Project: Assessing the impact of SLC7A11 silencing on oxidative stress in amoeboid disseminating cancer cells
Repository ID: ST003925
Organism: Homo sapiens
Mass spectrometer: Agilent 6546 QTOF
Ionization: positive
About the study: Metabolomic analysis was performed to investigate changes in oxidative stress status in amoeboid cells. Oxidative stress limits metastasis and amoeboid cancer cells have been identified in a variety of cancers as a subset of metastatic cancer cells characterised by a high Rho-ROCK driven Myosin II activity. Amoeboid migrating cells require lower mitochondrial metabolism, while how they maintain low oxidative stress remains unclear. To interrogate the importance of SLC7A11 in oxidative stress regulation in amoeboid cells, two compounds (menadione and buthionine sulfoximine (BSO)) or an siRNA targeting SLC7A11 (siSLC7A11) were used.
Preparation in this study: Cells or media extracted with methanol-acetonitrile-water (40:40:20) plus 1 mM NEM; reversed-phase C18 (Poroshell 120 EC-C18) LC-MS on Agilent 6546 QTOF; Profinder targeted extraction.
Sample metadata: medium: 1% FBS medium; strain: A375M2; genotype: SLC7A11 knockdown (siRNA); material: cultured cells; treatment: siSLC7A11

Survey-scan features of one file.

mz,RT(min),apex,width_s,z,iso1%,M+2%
532.437,0.15,1.4e5,4,1,38,8
515.410,0.15,5.7e4,4,1,37,-
576.463,0.15,4.3e4,4,1,34,-
553.366,0.18,2.5e5,5,-,-,-
344.874,0.20,3.3e4,5,-,-,-
339.372,0.20,3.2e4,5,1,23,-
198.939,0.22,7.3e4,6,1,16,17
140.916,0.22,4.9e4,4,-,-,-
110.008,0.22,3.4e4,6,1,16,18
143.996,0.22,3.3e4,6,-,-,-
136.930,0.25,2.7e4,7,-,-,-
298.869,0.28,4.0e4,12,-,-,-
126.127,0.28,3.2e4,8,1,12,-
126.936,0.33,2.8e4,14,-,-,-
117.930,0.33,2.8e4,13,-,-,-
102.925,0.37,4.5e4,148,-,-,-
236.899,0.38,3.9e4,13,-,-,-
214.917,0.43,2.3e5,28,-,-,-
124.086,0.43,3.5e4,15,1,9,-
428.827,0.45,4.5e4,13,1,5,7
376.892,0.63,5.3e4,49,1,5,-
352.933,0.67,5.6e4,34,1,3,6
176.970,0.68,3.4e5,45,-,-,-
552.855,0.68,4.5e4,32,-,-,-
158.960,0.70,3.3e5,54,-,-,-
742.806,0.70,2.8e4,41,1,10,10
550.872,0.73,3.1e4,42,1,6,-
140.949,0.75,4.6e4,52,-,-,-
566.843,0.83,9.8e4,49,-,-,-
158.968,0.83,2.7e4,55,-,-,-
198.952,0.90,1.3e5,59,-,-,-
374.905,0.90,5.1e4,73,-,-,-
390.880,0.93,1.7e5,93,-,-,-
922.005,0.95,3.9e4,83,1,27,5
121.050,1.30,4.1e4,111,-,-,-
588.823,1.33,2.8e4,95,1,10,-
220.934,1.45,3.4e4,119,-,-,-
412.861,1.53,4.2e4,112,-,-,-
118.920,1.85,1.0e5,149,-,-,-
116.941,1.97,4.3e4,116,-,-,-
196.907,2.35,1.6e5,143,-,-,-
236.899,2.40,4.5e4,77,-,-,-
428.827,2.47,4.0e4,95,-,-,-
146.165,2.75,1.1e5,13,1,10,-
239.966,2.77,6.2e4,13,1,17,18
198.940,2.82,1.4e5,13,1,17,16
180.929,2.82,9.0e4,13,1,15,-
102.942,2.82,4.1e4,13,-,-,-
110.958,2.84,6.2e4,11,-,-,-
110.008,2.85,1.0e5,12,-,-,-
266.914,2.85,8.4e4,12,1,30,33
182.962,2.87,1.4e5,11,-,-,-
184.959,2.87,4.6e4,10,1,17,-
108.962,2.87,4.6e4,10,-,-,-
183.963,2.87,4.2e4,10,-,-,-
406.947,2.92,3.8e4,4,-,-,-
129.138,2.94,7.4e5,5,1,8,-
112.112,2.94,4.8e5,5,1,8,-
203.222,2.94,2.4e5,5,1,11,-
286.880,2.97,2.6e4,4,-,-,-
226.950,2.99,1.1e5,5,1,5,-
430.912,2.99,3.9e4,5,-,-,-
242.924,2.99,3.3e4,6,-,-,-
254.898,3.00,3.0e4,3,-,-,-
164.929,3.02,7.0e4,5,-,-,-
186.911,3.02,6.4e4,4,-,-,-
537.193,3.19,5.2e4,4,1,22,-
191.039,3.19,4.0e4,5,1,5,-
296.065,3.19,3.1e4,6,1,12,8
258.109,3.20,6.8e5,6,1,9,2
280.091,3.20,1.5e5,6,1,9,2
124.999,3.20,9.8e4,10,1,3,1
221.018,3.20,6.5e4,6,1,9,3
166.062,3.20,4.4e4,7,1,7,-
104.106,3.22,4.8e5,9,1,6,-
184.073,3.22,1.6e5,12,1,6,-
214.005,3.27,7.0e4,7,1,6,13
192.023,3.27,5.3e4,6,1,7,-
203.052,3.29,3.2e4,9,1,7,-
118.086,3.30,7.9e4,6,1,7,-
164.929,3.30,3.1e4,15,-,-,-
652.050,3.32,3.9e4,5,1,21,5
674.032,3.32,3.0e4,6,1,24,4
137.070,3.34,7.6e5,7,1,8,-
162.112,3.35,8.3e5,6,1,8,1
103.038,3.35,1.3e5,6,1,5,1
102.091,3.37,1.0e5,7,1,5,-
354.076,3.39,7.1e4,6,1,18,3
332.094,3.40,1.5e5,6,1,14,3
314.083,3.40,5.8e4,6,1,15,-
274.091,3.40,3.8e4,5,1,15,-
292.101,3.40,2.9e4,6,1,17,-
122.071,3.42,2.0e5,5,1,7,-
508.001,3.42,1.8e5,5,1,13,4
144.047,3.42,7.3e4,5,1,8,6
529.983,3.44,2.1e5,6,1,16,4
551.964,3.44,1.2e5,7,1,14,4
573.946,3.45,5.6e4,7,1,14,4
132.076,3.47,1.1e6,5,1,5,1
114.066,3.47,5.2e4,8,1,6,-
154.058,3.49,4.6e4,4,-,-,-
136.048,3.49,3.4e4,4,-,-,-
263.145,3.49,3.4e4,5,-,-,-
146.117,3.50,6.2e4,5,-,-,-
116.070,3.50,4.1e4,5,1,6,-
335.094,3.52,2.8e4,5,-,-,-
471.998,3.52,2.7e4,6,1,15,-
664.114,3.54,3.5e5,5,1,25,7
112.050,3.54,7.2e4,5,-,-,-
428.035,3.54,7.1e4,5,1,14,-
450.017,3.54,5.5e4,5,1,14,-
346.040,3.54,5.1e4,4,1,12,-
348.069,3.54,5.0e4,5,1,12,-
542.066,3.54,4.9e4,5,1,22,-
567.959,3.54,3.4e4,9,1,14,-
369.248,3.54,3.4e4,6,1,22,-
545.977,3.54,2.8e4,8,1,13,9
271.212,3.55,2.4e5,7,1,17,2
686.095,3.55,1.4e5,5,1,27,8
136.061,3.55,1.0e5,6,-,-,-
564.048,3.55,8.2e4,5,1,18,5
197.128,3.55,8.2e4,8,1,12,-
123.055,3.55,6.9e4,5,1,9,-
586.030,3.55,5.4e4,6,1,20,-
484.275,3.55,5.3e4,6,1,29,6
160.133,3.55,4.3e4,4,1,6,-
708.076,3.55,3.5e4,6,1,27,-
204.122,3.57,4.0e5,5,1,10,1
396.259,3.57,1.7e5,5,1,24,4
328.269,3.57,1.2e5,6,1,23,2
254.185,3.57,1.1e5,8,1,17,-
144.101,3.57,7.6e4,5,1,9,-
145.049,3.57,5.1e4,5,-,-,-
209.128,3.57,4.8e4,6,1,14,-
129.138,3.57,4.4e4,6,1,8,-
272.159,3.57,4.2e4,6,1,19,-
112.112,3.57,4.2e4,7,1,7,-
340.269,3.57,4.2e4,6,1,22,-
465.316,3.57,3.8e4,5,1,26,-
524.190,3.57,3.7e4,6,1,31,10
283.212,3.59,9.1e4,5,1,18,-
453.316,3.59,6.8e4,5,1,26,6
202.179,3.59,3.0e4,5,-,-,-
169.096,3.59,2.9e4,5,-,-,-
152.070,3.62,4.6e5,6,1,10,1
134.059,3.62,3.0e5,7,1,10,-
124.075,3.62,1.3e5,7,1,9,-
170.080,3.62,5.3e4,6,1,9,-
106.064,3.62,3.7e4,5,-,-,-
241.153,3.64,5.2e4,9,1,18,-
300.165,3.69,3.2e5,7,1,18,2
130.049,3.69,4.7e4,7,1,6,-
195.112,3.69,4.7e4,7,1,12,-
242.916,3.69,3.8e4,32,-,-,-
363.091,3.74,2.9e4,8,1,13,-
118.086,3.82,3.6e4,12,1,15,-
220.934,3.84,4.7e4,115,-,-,-
198.036,3.84,4.3e4,12,1,11,-
258.109,3.89,7.0e4,25,1,12,2
118.920,3.97,4.2e4,31,-,-,-
236.899,3.97,2.9e4,25,-,-,-
330.928,4.15,4.6e4,11,1,7,-
154.965,4.17,8.1e4,6,1,6,-
110.975,4.17,5.8e4,10,1,5,-
270.975,4.17,5.1e4,5,1,12,-
152.070,4.19,2.6e5,5,1,9,-
134.059,4.19,1.4e5,5,1,10,-
104.052,4.19,1.3e5,5,1,5,5
215.015,4.19,9.4e4,5,1,8,13
123.055,4.19,6.8e4,5,1,6,-
198.952,4.19,6.8e4,245,-,-,-
198.036,4.19,6.3e4,6,1,10,-
124.075,4.19,5.7e4,5,-,-,-
204.122,4.19,4.8e4,5,1,13,-
406.944,4.19,4.0e4,6,1,8,-
346.991,4.19,3.5e4,5,1,19,-
236.997,4.19,3.4e4,5,1,10,-
133.031,4.20,1.6e5,5,1,6,5
150.058,4.20,1.4e5,5,1,5,7
102.054,4.20,7.4e4,6,1,5,12
170.080,4.20,4.3e4,5,1,12,-
186.021,4.20,3.7e4,4,-,-,-
169.096,4.20,3.6e4,6,1,10,-
273.050,4.22,1.6e5,9,1,11,6
241.153,4.22,4.5e4,5,1,15,-
300.165,4.24,4.2e5,7,1,14,2
251.069,4.24,1.3e5,9,1,10,6
295.032,4.24,9.4e4,9,1,13,11
130.049,4.24,9.1e4,7,1,8,-
195.112,4.24,5.4e4,8,1,14,-
464.979,4.24,4.4e4,10,1,18,9
289.015,4.25,6.5e4,12,1,14,12
152.037,4.25,3.6e4,10,-,-,-
343.959,4.25,3.3e4,6,-,-,-
155.081,4.27,7.0e5,10,1,9,1
201.086,4.27,7.6e4,10,1,13,-
126.054,4.29,3.0e5,12,1,7,-
113.070,4.29,7.9e4,12,1,8,-
345.061,4.29,2.6e4,12,1,24,-
171.112,4.30,9.2e4,16,1,10,-
